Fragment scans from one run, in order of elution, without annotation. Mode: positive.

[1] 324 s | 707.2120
{"masses": [334.094,336.121,337.124,388.074,398.092,399.096,416.103,417.103],
 "heights": [3.8,100.0,15.3,4.2,57.4,7.2,85.6,11.9]}

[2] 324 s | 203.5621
{"masses": [87.044,103.004,120.080,121.014,147.119,160.058,172.036,181.090,184.113,197.029],
 "heights": [32.4,34.3,35.2,45.4,32.4,45.4,50.9,33.3,100.0,32.4]}

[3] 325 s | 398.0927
{"masses": [83.060,86.976,115.957,133.970,144.141,229.918,240.067,241.075,258.084,262.927,268.099,269.100,276.093,277.089,280.067,281.068,286.108,294.099,298.072,299.084,311.105,316.085,317.088,328.084,329.094,334.100,335.096,336.120,337.118,346.091,347.100,364.104,370.064,371.068,387.075,388.066],
 "heights": [19.2,6.9,10.8,6.3,9.5,7.3,36.6,9.2,8.5,7.1,38.3,13.8,25.8,6.3,35.0,6.3,10.4,18.4,49.9,7.1,8.9,76.1,23.2,13.4,12.5,100.0,15.2,93.9,20.6,7.3,12.7,7.4,21.4,10.1,6.9,21.6]}

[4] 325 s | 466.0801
{"masses": [82.944,90.975,128.956,140.906,150.894,177.110,194.937,208.061,210.189,226.042,237.000,262.923,265.091,278.927,280.195,281.892,303.022,316.084,322.886,330.990,336.122,337.122,338.124,340.984,354.126,354.982,359.250,388.062,422.259,424.033,430.811,455.992,464.285],
 "heights": [9.3,6.3,13.9,9.1,7.6,8.0,13.2,9.5,5.2,6.9,7.8,12.1,7.8,4.3,7.2,8.7,6.7,6.5,5.2,7.4,100.0,34.7,6.9,9.5,5.0,5.9,6.9,11.1,6.1,4.8,8.9,7.8,7.4]}

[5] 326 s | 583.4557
{"masses": [177.046,206.913,212.926,236.923,244.875,248.117,270.316,271.323,271.904,272.327,273.931,292.877,295.798,336.119,337.138,388.096,406.064,416.098,558.020],
 "heights": [4.0,4.5,3.2,3.6,6.8,4.9,100.0,29.7,3.8,6.9,3.6,3.2,3.4,16.3,3.6,4.0,3.2,3.1,8.6]}

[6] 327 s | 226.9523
{"masses": [90.982,95.086,113.963,115.960,128.998,166.939,180.902,180.944,181.097,184.992,200.036,201.084,212.107],
 "heights": [73.7,64.5,46.0,44.7,48.7,72.4,40.8,47.4,100.0,38.2,64.5,56.6,44.7]}

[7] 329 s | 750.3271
{"masses": [129.053,138.054,158.937,198.930,267.120,273.865,314.899,336.002,336.118,337.128,339.168,347.926,356.976,363.813,387.856,388.894,390.107,437.190,438.191,445.768,453.058,486.801,497.014,507.043,524.828,558.007,566.784,571.791,585.826,597.646,613.023,636.786,660.966,661.976,683.017,711.907],
 "heights": [4.4,6.1,3.6,4.0,3.5,5.3,3.3,5.4,100.0,8.4,5.4,6.5,8.2,3.3,4.4,4.4,5.4,18.5,18.2,6.1,3.7,4.3,5.2,3.9,4.0,4.5,3.3,3.3,3.9,4.0,4.5,3.7,6.0,4.0,3.5,3.9]}

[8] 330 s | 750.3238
{"masses": [90.975,229.152,336.120,337.126,338.126,407.798,437.199,485.790,486.870,500.805,570.821,597.800,602.163,730.698],
 "heights": [5.5,3.1,100.0,19.2,7.1,3.8,20.4,4.1,3.6,3.6,3.5,3.7,3.1,3.2]}

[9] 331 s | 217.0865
{"masses": [84.997,92.897,112.921,114.919,127.888,128.985,135.094,135.923,149.093,158.908,159.034,163.027,166.917,170.097,176.031,184.111,184.238,203.009,212.106,215.126],
 "heights": [35.7,25.7,25.0,26.4,25.0,39.3,27.1,17.1,35.7,21.4,25.0,28.6,14.3,32.9,33.6,100.0,17.9,24.3,61.4,34.3]}

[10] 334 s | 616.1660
{"masses": [128.958,132.987,136.078,226.950,268.995,282.935,311.000,328.002,336.118,350.944,352.820,361.922,379.906,380.894,393.985,402.832,416.954,418.821,429.153,454.847,455.980,467.917,477.982,486.780,498.157,526.155,528.119,539.978,555.176,556.156,557.164,558.042,558.171,572.149,613.938,614.177],
 "heights": [17.6,23.3,13.7,19.8,21.6,17.6,16.3,21.6,15.4,14.5,15.0,15.0,19.4,14.5,15.0,19.4,37.9,14.1,18.5,14.1,16.7,19.8,29.5,13.7,33.5,15.4,18.5,33.5,20.7,25.1,100.0,20.3,16.7,42.3,15.0,31.7]}

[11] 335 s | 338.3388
{"masses": [93.071,97.100,121.103,308.086,309.091,336.121],
 "heights": [4.8,3.7,4.6,11.5,3.9,100.0]}

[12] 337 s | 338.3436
{"masses": [103.032,113.961,135.118,153.147,164.932,169.085,180.958,226.908,261.924,264.977,265.130,308.090,310.091,316.097,336.119,336.191,336.384],
 "heights": [3.9,3.2,3.4,6.2,7.0,5.1,4.5,5.1,4.3,5.4,4.6,5.7,4.3,4.4,100.0,5.0,3.4]}

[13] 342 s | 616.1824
{"masses": [80.950,102.057,211.050,239.929,252.923,264.989,274.939,278.884,291.937,331.958,336.948,345.208,350.838,351.963,353.917,354.930,413.991,416.962,475.993,477.989,498.147,511.166,532.743,537.916,540.006,543.144,554.142,556.160,557.163,558.117,558.167,570.150,573.132,598.185,614.170,616.178],
 "heights": [4.6,6.6,5.7,5.2,4.9,5.8,5.8,4.9,5.4,7.8,7.0,5.4,7.1,6.2,6.2,4.6,9.0,5.8,7.3,13.9,10.8,6.0,5.8,4.5,8.3,6.1,9.1,11.2,74.3,6.1,10.1,5.2,4.6,6.1,7.9,100.0]}

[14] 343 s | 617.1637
{"masses": [182.968,185.948,232.913,245.932,247.931,269.935,287.946,288.925,289.933,291.941,302.841,310.997,311.950,331.956,349.960,351.959,391.978,393.972,395.968,411.980,413.977,414.959,415.972,447.060,455.984,457.980,475.998,477.989,498.148,540.009,557.158,558.013,558.174,559.168,575.160,614.171],
 "heights": [6.3,8.6,4.1,4.5,6.1,6.6,10.1,5.4,7.5,7.0,4.3,6.5,13.4,4.3,6.0,13.5,8.5,23.8,10.8,5.0,13.7,4.9,16.2,4.5,9.5,9.6,17.9,27.3,8.1,100.0,21.7,33.0,4.4,8.8,4.6,7.9]}

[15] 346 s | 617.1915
{"masses": [106.967,184.931,216.918,268.922,269.933,285.949,286.990,288.935,290.925,311.944,331.955,333.963,334.948,351.960,353.955,367.967,373.976,391.978,393.970,413.975,415.959,455.984,457.990,475.993,477.992,537.983,540.007,541.055,543.149,557.068,557.121,557.159,558.013,558.087,558.170,615.177],
 "heights": [4.0,3.9,4.1,3.4,5.4,5.3,3.3,3.6,4.7,4.1,6.2,4.7,4.9,6.7,6.7,3.3,6.5,3.8,18.3,14.5,5.8,18.2,8.9,9.9,15.2,4.1,100.0,3.4,3.4,3.4,4.1,12.0,28.4,3.4,8.9,4.4]}

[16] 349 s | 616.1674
{"masses": [80.948,164.924,194.885,216.935,251.160,283.234,286.861,290.924,312.994,329.152,330.916,331.934,334.930,368.884,391.030,402.830,413.983,429.092,438.973,455.982,477.983,485.852,489.953,505.090,540.004,543.154,545.158,557.164,558.017,558.164,571.270,572.169,586.165,593.443,597.091,616.176],
 "heights": [6.9,5.6,6.2,8.0,6.4,6.5,6.7,9.5,5.8,6.0,12.2,7.3,6.7,8.0,7.1,6.0,5.5,6.4,5.5,7.6,9.1,5.6,6.7,8.9,13.1,17.6,9.6,60.5,15.3,20.2,7.6,7.8,5.5,8.2,13.3,100.0]}

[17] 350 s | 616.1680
{"masses": [132.986,162.952,186.994,192.976,234.926,245.939,264.924,282.904,289.941,291.088,310.995,329.963,352.951,368.876,372.983,374.033,393.969,414.962,415.909,415.967,435.748,477.956,477.994,498.160,499.155,501.123,531.281,539.134,540.014,542.150,546.821,554.145,554.229,557.165,558.172,572.146],
 "heights": [20.1,21.3,17.1,10.6,12.9,10.3,16.3,14.4,13.3,14.1,17.5,16.0,18.6,11.0,16.3,18.2,13.7,16.7,16.3,12.9,25.8,16.0,12.2,20.5,17.5,14.1,14.4,11.8,37.6,11.0,15.6,12.9,12.2,100.0,41.1,32.7]}

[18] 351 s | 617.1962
{"masses": [125.991,165.021,191.960,204.970,247.938,267.940,268.986,269.935,289.941,290.925,306.942,309.958,329.965,331.020,331.952,352.941,370.942,371.974,377.832,393.970,395.963,398.961,413.980,415.970,455.987,475.993,477.951,477.986,494.000,499.156,540.001,541.001,557.162,558.015,558.171,559.169],
 "heights": [19.7,7.1,12.3,8.5,9.2,7.3,10.5,17.8,13.3,9.3,7.1,10.8,11.8,6.7,13.0,9.2,7.1,8.8,6.4,43.8,15.3,7.2,23.5,18.9,31.5,58.6,7.3,30.5,11.1,7.7,100.0,9.8,60.8,36.6,15.6,8.8]}

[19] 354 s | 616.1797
{"masses": [81.046,128.959,145.118,146.912,159.966,171.946,248.919,277.920,331.953,343.229,346.981,354.923,384.838,387.985,388.868,392.876,395.949,411.982,443.719,455.991,495.781,498.161,528.155,540.005,548.994,556.080,557.166,557.987,558.172,559.164,562.677,569.187,573.168,583.210,614.172,616.179],
 "heights": [10.4,8.7,7.5,7.5,7.1,7.5,9.1,6.9,30.9,10.4,9.8,10.4,8.1,10.8,8.9,8.1,6.7,6.7,11.8,6.9,10.4,8.5,7.5,34.3,10.0,6.9,64.2,8.3,29.9,19.1,8.3,8.1,6.9,9.4,33.5,100.0]}

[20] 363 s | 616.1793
{"masses": [80.947,100.949,128.951,165.960,216.931,248.918,286.948,287.949,303.156,312.916,331.957,364.872,371.991,372.947,373.975,389.885,391.976,393.960,455.997,476.013,478.964,494.022,496.136,498.141,526.125,530.883,539.998,542.152,548.367,556.187,557.161,558.005,558.165,572.146,573.161,616.177],
 "heights": [4.7,5.5,11.2,4.7,5.8,4.3,5.3,5.0,4.1,4.7,4.9,4.8,4.7,4.3,5.4,4.2,4.4,7.8,7.1,4.1,4.4,5.3,4.3,8.1,5.8,7.0,20.0,5.1,6.7,5.9,69.2,6.9,27.1,5.2,4.4,100.0]}

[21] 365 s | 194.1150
{"masses": [94.042,105.043,107.048,135.044,136.046,141.142,148.115,150.005,191.996,194.114],
 "heights": [8.3,5.4,64.1,100.0,15.7,6.9,6.6,5.4,6.4,9.3]}

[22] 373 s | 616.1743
{"masses": [80.949,99.988,128.957,200.949,218.929,238.930,243.935,244.922,274.932,303.072,309.945,311.949,315.685,318.922,319.856,335.940,356.833,391.008,393.969,400.819,415.943,468.871,475.997,498.148,499.146,540.006,557.165,558.012,558.172,558.939,559.173,561.177,572.145,572.183,614.182,616.178],
 "heights": [2.5,2.5,5.9,6.3,2.8,2.6,3.9,2.6,3.1,3.2,2.8,3.3,3.2,3.1,2.5,3.3,2.8,2.8,6.4,3.5,3.2,2.8,6.5,7.0,2.7,10.8,75.0,3.4,30.1,2.8,5.6,4.2,6.4,4.4,12.8,100.0]}

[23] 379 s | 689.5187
{"masses": [116.850,146.999,159.007,181.088,200.952,216.923,226.951,228.953,278.905,286.247,313.152,355.255,356.842,360.325,370.896,378.253,420.970,429.087,437.192,498.837,506.822,506.863,544.840,568.971,572.252,646.139,650.985,689.520],
 "heights": [8.0,10.4,4.8,8.0,9.2,9.0,8.7,10.2,20.3,7.0,7.5,7.0,7.3,9.2,9.9,8.2,8.0,6.8,8.5,9.9,6.8,7.3,8.7,9.4,8.5,10.2,8.7,100.0]}

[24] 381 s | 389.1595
{"masses": [83.931,91.053,120.986,165.073,176.976,184.886,187.150,211.024,212.025,224.070,229.038,229.072,237.153,245.803,247.046,248.051,249.045,270.047,275.008,287.055,288.052,289.053,301.033,303.016,305.063,306.062,307.046,323.076,324.077,325.055,331.234,386.209],
 "heights": [7.2,27.5,20.5,14.7,7.7,9.3,8.8,63.7,12.9,6.8,15.6,5.9,9.7,7.7,100.0,19.6,15.3,8.3,7.7,46.7,9.5,6.8,5.0,8.1,20.8,9.9,6.8,21.2,12.9,7.2,9.0,9.3]}

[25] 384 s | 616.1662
{"masses": [148.975,158.961,180.895,200.952,208.891,210.054,269.940,278.217,357.200,363.062,366.867,380.825,395.975,403.211,413.972,416.976,435.972,475.997,477.986,484.150,498.143,511.145,540.011,543.148,544.146,549.328,555.165,557.164,558.023,558.174,559.174,566.908,573.216,614.164,614.209,614.395],
 "heights": [3.8,3.9,3.6,4.9,3.9,3.6,5.2,4.0,3.5,3.4,4.5,3.5,3.9,3.4,3.5,3.8,4.3,7.4,3.3,4.4,6.9,4.3,4.3,5.5,3.5,3.3,6.1,100.0,6.6,20.1,7.8,4.5,5.5,10.6,7.3,4.0]}

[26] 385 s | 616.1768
{"masses": [90.977,128.953,242.935,254.939,264.925,284.235,288.937,289.943,322.789,329.942,351.966,369.196,371.274,375.201,378.655,475.995,477.992,479.016,528.165,529.290,540.003,541.143,548.291,554.153,555.160,556.190,557.078,557.161,558.166,559.155,560.186,600.174,601.156,606.855,614.183,616.176],
 "heights": [1.9,2.2,2.5,3.6,2.6,2.7,3.1,2.6,2.2,2.5,3.1,1.9,2.5,3.0,1.9,3.2,5.6,2.3,2.1,2.1,5.5,2.2,2.1,2.5,2.5,2.1,3.4,25.9,13.4,3.2,2.1,2.0,3.1,2.0,4.6,100.0]}

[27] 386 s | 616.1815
{"masses": [120.083,184.883,216.102,216.909,245.934,250.006,251.131,267.939,270.976,283.183,296.884,300.839,302.857,306.918,321.954,324.839,331.955,371.973,459.880,475.992,477.962,498.157,499.155,539.998,555.170,557.163,558.018,558.164,559.180,569.316,572.141,587.171,588.802,601.144,614.171,616.177],
 "heights": [3.6,1.8,3.2,1.9,2.4,4.1,2.7,2.1,1.8,3.5,1.9,2.7,2.2,2.3,1.7,2.2,2.0,2.0,2.4,2.6,2.4,2.7,1.9,6.4,8.2,48.3,5.7,13.8,2.0,2.2,2.4,2.1,2.2,3.2,8.2,100.0]}

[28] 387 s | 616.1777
{"masses": [164.994,184.888,211.096,225.004,245.938,264.927,274.098,277.139,279.226,280.154,287.950,331.956,347.187,357.199,398.939,455.994,456.831,481.019,481.190,484.132,497.047,498.152,499.154,540.012,553.034,555.163,557.056,557.112,557.162,558.171,559.127,559.167,559.326,614.068,614.169,616.177],
 "heights": [2.5,2.6,2.2,2.9,3.6,2.0,2.5,2.7,2.3,2.2,2.7,2.5,3.5,2.4,2.0,3.7,2.4,2.2,2.2,2.1,3.5,2.9,4.0,2.1,2.0,4.3,2.5,3.1,52.3,30.4,3.1,6.6,2.0,2.0,5.9,100.0]}

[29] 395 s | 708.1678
{"masses": [82.949,188.067,200.954,218.081,221.151,226.954,232.914,240.922,242.836,245.145,252.874,280.921,304.932,306.919,336.131,336.931,370.872,435.217,438.176,454.953,472.892,488.915,489.144,509.359,520.166,608.035,617.151,631.024,646.845,660.134,660.431,673.024,699.562,704.135,705.493,708.173],
 "heights": [22.5,14.9,50.5,15.8,14.4,39.2,14.4,17.6,10.8,13.5,15.3,14.9,19.8,15.3,27.0,25.7,23.4,12.2,16.7,15.8,16.2,18.9,14.9,12.2,15.8,16.2,16.2,13.5,13.1,14.4,12.6,15.8,19.8,18.0,14.4,100.0]}

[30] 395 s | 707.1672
{"masses": [83.061,118.001,176.023,184.074,200.947,215.044,224.919,226.950,232.909,282.052,295.117,295.875,300.893,325.807,336.932,360.322,397.982,430.842,437.217,442.687,442.781,458.902,499.138,521.127,529.525,541.318,568.472,604.115,613.149,614.180,632.161,636.976,637.096,663.296,667.280,707.163],
 "heights": [20.7,10.6,13.9,12.6,21.2,9.6,9.3,8.1,9.9,12.6,7.6,9.6,10.9,9.1,14.1,10.9,7.6,7.3,6.3,6.1,11.1,10.1,8.6,8.6,13.9,13.9,8.8,9.1,7.8,6.6,10.4,8.3,9.6,12.1,9.9,100.0]}

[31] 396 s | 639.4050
{"masses": [110.071,126.032,128.952,135.067,158.963,160.968,163.036,188.926,200.955,227.873,237.149,242.945,294.874,295.857,301.145,330.146,368.991,377.236,401.013,404.805,418.857,431.856,475.706,510.198,620.156,624.085,636.377,639.404],
 "heights": [6.2,7.8,14.7,9.6,6.9,5.8,5.1,6.9,11.1,4.4,5.5,6.0,3.6,4.9,18.5,5.6,4.4,5.8,5.3,6.5,8.2,6.4,5.8,6.5,3.8,5.5,10.5,100.0]}

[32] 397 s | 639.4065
{"masses": [90.976,128.950,151.073,159.971,174.949,183.100,200.952,211.074,214.145,227.865,230.982,242.845,278.195,287.136,297.241,346.793,362.928,404.915,414.742,423.079,439.880,453.392,477.190,576.881,637.366,639.411],
 "heights": [12.5,9.0,11.6,12.3,7.2,12.5,24.3,4.6,6.0,6.9,8.6,12.5,5.1,8.8,10.7,10.2,7.2,5.1,7.4,6.9,6.0,13.2,11.3,9.5,10.7,100.0]}

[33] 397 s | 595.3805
{"masses": [80.948,92.981,128.953,184.893,196.942,200.951,210.187,219.098,224.878,226.942,229.053,244.836,252.875,256.971,267.193,280.901,284.863,300.284,305.860,312.334,320.864,321.866,326.891,346.785,360.325,370.899,392.141,392.235,394.338,429.912,453.261,509.263,510.277,522.324,536.342,595.383],
 "heights": [14.2,9.5,7.1,51.7,8.2,6.1,9.5,10.8,6.6,10.3,9.8,9.2,27.4,12.7,9.2,6.9,10.8,11.1,9.0,14.2,17.9,22.4,5.5,8.2,9.0,8.7,9.8,7.7,15.0,9.0,9.2,8.4,8.4,7.4,9.2,100.0]}

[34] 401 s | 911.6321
{"masses": [90.977,158.965,200.954,208.002,210.050,226.948,250.173,252.872,295.301,313.227,362.927,378.909,379.183,404.929,436.216,439.131,439.749,445.228,478.212,480.224,582.788,608.791,636.120,650.877,679.389,718.821,746.981,782.616,788.879,811.571,842.008,846.342,896.800,904.521,908.589,911.629],
 "heights": [21.1,13.3,13.6,9.4,8.9,15.6,12.2,18.9,10.6,11.4,10.0,9.4,14.2,10.6,13.9,9.4,10.6,10.0,9.7,11.1,9.2,11.9,8.9,11.7,9.4,14.4,10.6,9.4,10.8,10.6,9.7,10.3,16.1,9.7,11.1,100.0]}

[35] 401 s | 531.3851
{"masses": [133.983,135.001,158.965,200.954,216.098,283.261,307.258,341.149,346.797,361.234,367.178,391.215,513.258,531.384],
 "heights": [11.9,11.2,21.1,10.9,9.1,13.7,11.9,10.4,7.9,8.1,8.1,7.9,5.6,100.0]}

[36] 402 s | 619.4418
{"masses": [123.996,125.994,200.949,271.927,272.940,274.933,289.941,291.938,311.951,331.955,333.947,351.959,352.949,393.975,394.973,395.974,411.984,413.972,414.965,415.978,455.990,457.984,475.994,477.988,478.984,538.015,540.004,541.018,557.165,558.015,558.167,559.016,559.175,616.175,617.178,619.436],
 "heights": [4.5,5.4,3.9,6.1,3.7,3.6,5.9,3.5,6.8,14.6,9.7,15.5,3.9,29.2,6.4,6.4,3.9,7.9,3.6,6.6,23.2,13.0,26.8,44.8,8.3,4.3,100.0,5.0,24.6,27.1,12.9,4.4,4.8,43.6,50.8,14.1]}

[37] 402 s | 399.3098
{"masses": [85.062,121.067,123.081,128.952,172.141,265.854,397.233,399.308],
 "heights": [4.2,3.7,3.4,2.4,3.2,4.4,4.4,100.0]}

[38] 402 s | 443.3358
{"masses": [80.943,109.071,163.152,185.888,219.064,242.844,270.926,327.178,352.843,360.028,378.256,386.297,425.225,441.120,443.333],
 "heights": [4.2,7.7,5.8,6.1,6.3,6.9,6.3,6.1,4.6,5.6,8.8,5.0,7.9,6.5,100.0]}

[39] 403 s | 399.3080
{"masses": [84.964,86.096,128.952,171.115,231.091,295.215,328.197,381.301,397.326,399.305],
 "heights": [8.1,8.4,3.4,6.4,5.1,4.8,4.5,5.8,4.9,100.0]}

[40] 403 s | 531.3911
{"masses": [90.976,100.075,128.952,158.958,169.075,200.951,204.015,213.014,213.056,226.947,245.082,245.118,262.866,311.254,365.105,469.942,471.332,511.308,529.304,529.417,531.386],
 "heights": [9.6,7.1,3.9,5.8,4.2,7.6,5.5,4.2,4.9,5.8,6.4,5.1,4.2,3.7,4.6,4.7,5.7,4.9,11.9,4.3,100.0]}

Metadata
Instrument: maXis
Study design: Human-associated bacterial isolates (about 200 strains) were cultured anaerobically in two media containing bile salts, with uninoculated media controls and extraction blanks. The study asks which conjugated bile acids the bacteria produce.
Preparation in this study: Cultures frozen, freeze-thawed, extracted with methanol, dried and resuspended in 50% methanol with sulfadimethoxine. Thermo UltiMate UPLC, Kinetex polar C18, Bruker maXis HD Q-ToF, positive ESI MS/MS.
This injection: method: polar C18 reverse phase, positive ESI, maXis Q-ToF; run type: pooled QC
Study: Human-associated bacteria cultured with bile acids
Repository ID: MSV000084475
